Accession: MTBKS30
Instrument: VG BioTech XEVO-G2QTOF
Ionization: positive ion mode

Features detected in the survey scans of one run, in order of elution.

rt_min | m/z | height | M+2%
12.95 | 109.521 | 1.3e2 | -
12.95 | 274.853 | 1.3e2 | -
12.95 | 166.956 | 1.1e2 | -
12.95 | 144.983 | 2.8e2 | -
12.95 | 140.994 | 1.8e2 | -
12.95 | 131.530 | 1.2e2 | -
12.96 | 178.988 | 2.1e2 | -
12.96 | 91.503 | 2.0e2 | -
12.96 | 132.533 | 1.3e2 | -
12.97 | 154.962 | 2.3e2 | -
12.97 | 113.019 | 2.1e2 | -
12.97 | 141.981 | 1.9e2 | -
12.97 | 88.508 | 1.9e2 | -
12.97 | 111.983 | 1.4e2 | -
12.97 | 138.994 | 1.1e2 | -
13.00 | 195.998 | 4.3e2 | -
13.00 | 98.512 | 3.6e2 | -
13.00 | 223.986 | 2.8e2 | -
13.00 | 111.967 | 1.3e2 | -
13.01 | 110.520 | 5.6e2 | -
13.01 | 90.504 | 3.5e2 | -
13.01 | 109.022 | 2.8e2 | -
13.01 | 158.001 | 2.3e2 | -
13.01 | 138.481 | 1.6e2 | -
13.01 | 152.996 | 1.5e2 | -
13.01 | 137.962 | 1.5e2 | -
13.01 | 200.997 | 1.1e2 | -
13.02 | 199.988 | 4.0e2 | -
13.05 | 169.965 | 4.7e2 | -
13.05 | 155.992 | 1.3e2 | -
13.06 | 147.969 | 2.1e2 | -
13.06 | 219.926 | 1.8e2 | -
13.06 | 176.973 | 1.6e2 | -
13.07 | 234.946 | 2.4e2 | -
13.07 | 183.991 | 2.2e2 | -
13.07 | 156.964 | 2.2e2 | -
13.07 | 172.955 | 2.1e2 | -
13.07 | 90.009 | 1.7e2 | -
13.07 | 174.956 | 1.3e2 | -
13.07 | 185.966 | 1.2e2 | -
13.09 | 165.981 | 2.5e2 | -
13.09 | 139.990 | 2.0e2 | -
13.09 | 178.993 | 1.9e2 | -
13.09 | 157.953 | 1.4e2 | -
13.10 | 143.960 | 3.5e2 | -
13.10 | 142.960 | 2.7e2 | -
13.10 | 149.930 | 1.1e2 | -
13.14 | 139.986 | 1.5e2 | -
13.14 | 130.009 | 1.4e2 | -
13.14 | 113.015 | 1.2e2 | -
13.15 | 154.968 | 4.2e2 | -
13.15 | 114.970 | 1.8e2 | -
13.15 | 149.987 | 1.6e2 | -
13.15 | 193.934 | 1.5e2 | -
13.15 | 117.933 | 1.2e2 | -
13.16 | 154.964 | 4.1e2 | -
13.16 | 145.953 | 1.2e2 | -
13.17 | 96.964 | 1.5e2 | -
13.18 | 139.966 | 4.5e2 | -
13.18 | 111.984 | 2.2e2 | -
13.19 | 172.955 | 1.4e2 | -
13.19 | 287.884 | 1.2e2 | -
13.20 | 97.967 | 2.1e2 | -
13.20 | 137.962 | 1.8e2 | -
13.20 | 172.993 | 1.6e2 | -
13.20 | 111.520 | 1.2e2 | -
13.20 | 200.972 | 1.2e2 | -
13.21 | 154.971 | 1.8e2 | -
13.21 | 236.939 | 1.6e2 | -
13.21 | 223.990 | 1.1e2 | -
13.22 | 128.970 | 1.9e2 | -
13.22 | 90.008 | 1.1e2 | -
13.22 | 184.965 | 1.1e2 | -
13.22 | 258.888 | 2.4e2 | -
13.22 | 195.991 | 1.6e2 | -
13.22 | 241.880 | 1.6e2 | -
13.27 | 193.922 | 2.2e2 | -
13.27 | 131.967 | 1.9e2 | -
13.27 | 145.955 | 1.8e2 | -
13.27 | 140.960 | 1.2e2 | -
13.28 | 183.987 | 2.3e2 | -
13.29 | 96.958 | 2.3e2 | -
13.29 | 145.929 | 1.7e2 | -
13.30 | 172.976 | 1.3e2 | -
13.30 | 111.969 | 1.2e2 | -
13.30 | 178.987 | 1.2e2 | -
13.30 | 141.981 | 1.2e2 | -
13.30 | 258.884 | 3.1e2 | -
13.30 | 275.889 | 1.8e2 | -
13.31 | 117.935 | 1.3e2 | -
13.32 | 234.948 | 1.1e2 | -
13.33 | 89.509 | 2.3e2 | -
13.33 | 112.020 | 1.4e2 | -
13.33 | 112.954 | 1.3e2 | -
13.33 | 143.965 | 1.1e2 | -
13.34 | 276.897 | 1.5e2 | -
13.34 | 147.928 | 1.0e2 | -
13.36 | 303.878 | 1.4e2 | -
13.36 | 114.969 | 1.4e2 | -
13.37 | 135.946 | 5.2e2 | -
13.37 | 186.980 | 2.6e2 | -
13.37 | 89.505 | 2.1e2 | -
13.37 | 139.984 | 1.8e2 | -
13.38 | 158.003 | 1.4e2 | -
13.38 | 145.956 | 1.2e2 | -
13.41 | 159.969 | 4.6e2 | -
13.41 | 180.987 | 1.8e2 | -
13.41 | 183.966 | 1.1e2 | -
13.42 | 276.903 | 1.7e2 | -
13.42 | 199.984 | 1.4e2 | -
13.42 | 187.963 | 2.6e2 | -
13.42 | 98.512 | 1.6e2 | -
13.42 | 146.938 | 1.4e2 | -
13.42 | 193.922 | 1.2e2 | -
13.43 | 169.964 | 1.6e2 | -
13.43 | 183.986 | 1.6e2 | -
13.43 | 236.944 | 1.2e2 | -
13.44 | 114.965 | 1.1e2 | -
13.45 | 89.506 | 1.7e2 | -
13.46 | 139.962 | 5.2e2 | -
13.46 | 184.988 | 3.2e2 | -
13.46 | 117.932 | 3.0e2 | -
13.46 | 107.949 | 2.2e2 | -
13.46 | 146.935 | 1.7e2 | -
13.46 | 200.971 | 1.2e2 | -
13.46 | 172.977 | 1.1e2 | -
13.47 | 202.953 | 2.8e2 | -
13.48 | 96.961 | 3.0e2 | -
13.48 | 169.975 | 1.2e2 | -
13.48 | 128.971 | 1.9e2 | -
13.48 | 111.986 | 1.2e2 | -
13.49 | 89.508 | 1.8e2 | -
13.49 | 183.982 | 1.3e2 | -
13.49 | 275.891 | 1.2e2 | -
13.49 | 126.974 | 1.1e2 | -
13.49 | 183.963 | 1.1e2 | -
13.50 | 161.966 | 1.7e2 | -
13.51 | 149.930 | 1.3e2 | -
13.51 | 164.944 | 1.1e2 | -
13.52 | 155.969 | 1.4e2 | -
13.54 | 241.882 | 2.1e2 | -
13.54 | 131.970 | 1.7e2 | -
13.54 | 140.994 | 1.6e2 | -
13.54 | 303.885 | 1.5e2 | -
13.54 | 114.969 | 1.1e2 | -
13.55 | 276.890 | 1.5e2 | -
13.56 | 145.932 | 2.6e2 | -
13.56 | 145.954 | 2.6e2 | -
13.56 | 107.948 | 1.7e2 | -
13.57 | 96.960 | 3.9e2 | -
13.57 | 145.928 | 3.5e2 | -
13.57 | 117.935 | 2.8e2 | -
13.57 | 136.954 | 2.2e2 | -
13.58 | 160.967 | 1.3e2 | -
13.58 | 161.970 | 2.4e2 | -
13.58 | 235.873 | 1.1e2 | -
13.59 | 186.978 | 1.6e2 | -
13.60 | 145.950 | 1.6e2 | -
13.60 | 141.000 | 1.1e2 | -
13.62 | 107.952 | 2.3e2 | -
13.62 | 171.997 | 1.4e2 | -
13.62 | 111.019 | 1.2e2 | -
13.63 | 131.971 | 1.4e2 | -
13.63 | 241.883 | 1.5e2 | -
13.63 | 183.985 | 1.4e2 | -
13.63 | 128.967 | 1.2e2 | -
13.63 | 100.932 | 1.2e2 | -
13.64 | 184.959 | 1.6e2 | -
13.64 | 276.897 | 1.3e2 | -
13.64 | 145.955 | 1.3e2 | -
13.65 | 154.963 | 1.9e2 | -
13.65 | 263.859 | 1.3e2 | -
13.65 | 187.963 | 1.5e2 | -
13.65 | 140.953 | 1.2e2 | -
13.66 | 143.958 | 5.1e2 | -
13.66 | 117.940 | 1.4e2 | -
13.66 | 110.019 | 1.1e2 | -
13.69 | 154.967 | 2.5e2 | -
13.69 | 154.991 | 1.9e2 | -
13.70 | 186.983 | 1.8e2 | -
13.70 | 172.976 | 1.1e2 | -
13.70 | 199.989 | 1.4e2 | -
13.71 | 258.886 | 2.2e2 | -
13.71 | 140.992 | 1.2e2 | -
13.73 | 145.932 | 1.8e2 | -
13.73 | 187.961 | 1.6e2 | -
13.73 | 131.924 | 1.2e2 | -
13.73 | 303.882 | 1.2e2 | -
13.74 | 164.949 | 2.9e2 | -
13.74 | 89.938 | 1.8e2 | -
13.74 | 193.935 | 1.2e2 | -
13.75 | 136.951 | 3.1e2 | -
13.75 | 107.950 | 3.0e2 | -
13.76 | 117.932 | 3.0e2 | -
13.76 | 147.933 | 1.5e2 | -
13.76 | 186.980 | 1.5e2 | -
13.76 | 184.960 | 1.2e2 | -
13.77 | 145.929 | 2.6e2 | -
13.77 | 97.965 | 2.3e2 | -
13.77 | 146.937 | 3.9e2 | -
